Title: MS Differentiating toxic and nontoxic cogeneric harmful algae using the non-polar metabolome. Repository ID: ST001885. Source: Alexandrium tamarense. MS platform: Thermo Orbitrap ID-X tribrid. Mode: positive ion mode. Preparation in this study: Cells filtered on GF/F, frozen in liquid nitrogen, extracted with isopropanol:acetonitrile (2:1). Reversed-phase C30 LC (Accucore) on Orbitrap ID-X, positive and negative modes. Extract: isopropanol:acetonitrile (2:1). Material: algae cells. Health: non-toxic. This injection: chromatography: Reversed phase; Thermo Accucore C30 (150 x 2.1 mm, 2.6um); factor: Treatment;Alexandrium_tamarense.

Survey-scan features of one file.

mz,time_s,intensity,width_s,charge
312.326,154,3.4e6,4,1
522.436,154,8.9e5,3,1
744.584,154,5.3e5,3,1
628.473,154,4.2e5,3,1
422.384,155,1.2e6,3,1
882.609,155,1.2e6,4,1
863.614,155,8.6e5,2,1
1050.688,155,8.0e5,3,1
934.553,155,5.7e5,4,1
405.357,155,4.8e5,3,-
427.339,155,4.8e5,3,-
880.594,155,4.5e5,4,1
1002.688,155,4.4e5,7,1
622.489,155,4.4e5,3,-
834.600,155,1.9e6,4,1
802.477,155,1.8e6,3,1
700.455,155,1.4e6,3,1
834.609,155,9.8e5,3,1
898.641,155,6.8e5,3,1
974.620,155,6.3e5,10,-
1004.718,155,6.0e5,3,1
700.557,155,4.9e5,3,1
652.478,155,4.8e5,4,1
974.583,156,2.3e6,4,1
822.529,156,1.3e6,9,1
754.526,156,7.3e5,3,1
396.326,156,6.8e5,3,-
924.557,156,5.7e5,6,1
747.534,156,5.5e5,3,-
902.578,156,5.5e5,4,1
1880.026,156,4.4e5,3,1
1016.631,156,4.1e5,2,1
793.566,156,4.1e5,4,-
851.608,156,3.8e5,2,-
852.598,156,3.8e6,3,1
1875.071,156,2.3e6,3,1
776.568,156,1.9e6,5,1
578.406,156,1.5e6,3,1
774.552,156,7.2e5,4,1
972.549,156,6.7e5,5,1
311.237,156,5.7e5,4,-
862.604,156,5.6e5,3,-
605.420,156,4.9e5,4,-
828.547,157,2.4e6,3,1
912.620,157,1.3e6,5,1
546.437,157,8.8e5,3,1
850.529,157,8.6e5,2,1
802.547,157,7.9e5,4,-
656.531,157,6.1e5,3,-
725.521,157,5.6e5,4,2
361.331,157,4.8e5,3,-
664.479,157,4.4e5,4,1
564.447,157,4.3e5,3,1
806.557,157,2.9e6,3,1
436.342,157,2.3e6,3,1
826.604,157,1.8e6,4,1
478.389,157,8.9e5,3,1
871.589,157,7.7e5,3,1
378.358,157,6.7e5,3,-
681.495,157,6.3e5,4,2
748.536,157,5.8e5,4,-
703.508,157,5.5e5,3,-
450.379,157,5.4e5,3,-
767.509,157,4.8e5,3,-
769.506,157,4.2e5,3,1
455.334,158,1.4e6,3,1
744.541,158,1.3e6,3,1
478.410,158,1.2e6,2,1
413.266,158,1.1e6,3,1
826.532,158,8.0e5,4,1
848.513,158,7.5e5,3,1
896.556,158,7.2e5,5,1
643.436,158,7.0e5,3,-
416.373,158,6.4e5,3,-
342.350,158,6.1e5,3,-
492.405,158,5.9e5,3,1
612.505,158,5.6e5,3,-
386.411,158,4.8e5,2,-
414.442,158,4.5e5,2,-
806.534,158,1.7e6,3,1
363.335,158,1.6e6,3,1
284.295,158,1.5e6,3,-
704.510,158,1.5e6,3,1
877.543,158,1.5e6,3,1
703.680,158,1.3e6,2,1
789.636,158,1.1e6,3,1
1878.089,158,1.0e6,3,-
800.604,158,8.1e5,7,1
385.390,158,7.7e5,3,-
753.612,158,6.3e5,2,1
659.482,158,5.8e5,4,2
842.563,158,5.6e5,3,-
922.560,159,1.1e6,10,1
702.214,159,1.1e6,2,1
806.569,159,1.0e6,2,-
912.605,159,4.7e5,3,-
772.572,159,3.9e5,7,-
818.563,159,3.9e5,4,-
1032.662,159,1.3e6,5,1
834.610,159,7.2e5,4,-
870.568,159,6.9e5,5,1
884.566,159,6.3e5,6,-
728.510,160,2.1e6,4,1
1018.646,160,1.3e6,5,1
769.489,160,6.7e5,4,1
882.550,160,5.9e5,8,1
886.583,160,5.9e5,4,-
637.469,160,5.8e5,3,-
968.682,160,5.7e5,4,-
853.579,160,5.6e5,6,-
756.525,160,3.8e5,3,-
1879.604,161,1.3e6,4,1
333.242,161,8.8e5,4,-
931.542,161,6.1e5,3,-
816.563,161,5.3e5,6,-
900.599,161,5.0e5,5,1
940.317,161,4.6e5,4,-
975.567,161,4.6e5,6,-
956.929,161,4.4e5,4,-
750.552,161,4.2e5,3,-
868.570,161,2.0e6,5,1
607.436,161,1.8e6,5,1
173.448,161,8.0e5,4,-
875.584,161,6.3e5,3,1
1212.876,161,4.5e5,3,-
698.542,161,4.0e5,4,-
976.651,162,2.5e6,3,1
1709.011,162,8.8e5,4,1
1004.682,162,5.4e5,4,1
730.520,162,5.4e5,3,-
634.437,162,5.2e5,5,-
938.636,162,5.1e5,4,1
975.624,162,4.4e5,6,-
524.452,162,4.1e5,3,-
840.620,162,1.2e6,3,1
770.557,162,1.0e6,3,1
974.564,162,8.6e5,6,-
984.677,162,7.7e5,9,1
1884.058,162,7.4e5,6,1
808.572,162,7.0e5,5,1
780.541,162,6.9e5,4,1
1168.850,162,6.5e5,3,1
724.557,162,6.0e5,3,-
922.604,162,5.2e5,2,1
910.641,162,5.0e5,9,1
944.603,162,4.7e5,3,-
655.489,162,4.6e5,2,-
582.407,162,4.6e5,4,-
820.573,163,1.5e6,2,1
656.510,163,1.2e6,3,1
593.442,163,9.6e5,3,-
800.567,163,8.1e5,3,1
654.515,163,7.7e5,3,-
688.499,163,7.4e5,3,-
693.455,163,5.6e5,3,-
565.404,163,5.5e5,6,-
712.572,163,4.7e5,2,-
699.560,163,4.2e5,2,-
413.266,163,3.4e6,3,1
436.342,163,2.0e6,3,1
416.373,163,1.9e6,4,1
633.434,163,1.5e6,4,-
625.425,163,1.3e6,6,-
388.342,163,9.7e5,7,-
571.429,163,5.8e5,3,-
434.384,163,5.6e5,3,-
698.557,163,5.5e5,3,-
480.426,163,5.0e5,3,-
1124.824,163,4.6e5,3,1
393.298,164,1.5e6,3,1
478.389,164,9.2e5,3,-
610.489,164,6.9e5,3,-
492.405,164,6.7e5,3,1
279.159,164,6.5e5,4,-
549.416,164,6.1e5,3,-
1080.798,164,5.4e5,3,1
1276.705,164,4.7e5,3,1
1001.652,164,4.6e5,2,-
760.647,164,3.7e6,3,1
621.311,164,3.0e6,3,1
708.416,164,2.6e6,3,1
746.596,164,2.1e6,2,-
795.518,164,2.1e6,3,1
666.369,164,1.8e6,3,1
722.431,164,1.7e6,3,1
741.640,164,1.2e6,2,-
764.606,164,9.3e5,2,-
402.339,164,8.7e5,2,1
724.536,164,7.3e5,3,-
259.190,164,5.0e5,7,-
458.420,164,4.5e5,5,-
643.293,165,2.7e6,3,1
396.347,165,1.9e6,3,1
777.456,165,1.5e6,3,-
359.316,165,1.2e6,3,-
759.651,165,8.9e5,3,-
954.667,165,7.8e5,6,1
764.568,165,7.4e5,3,-
376.342,165,6.7e5,4,-
341.305,165,6.6e5,2,-
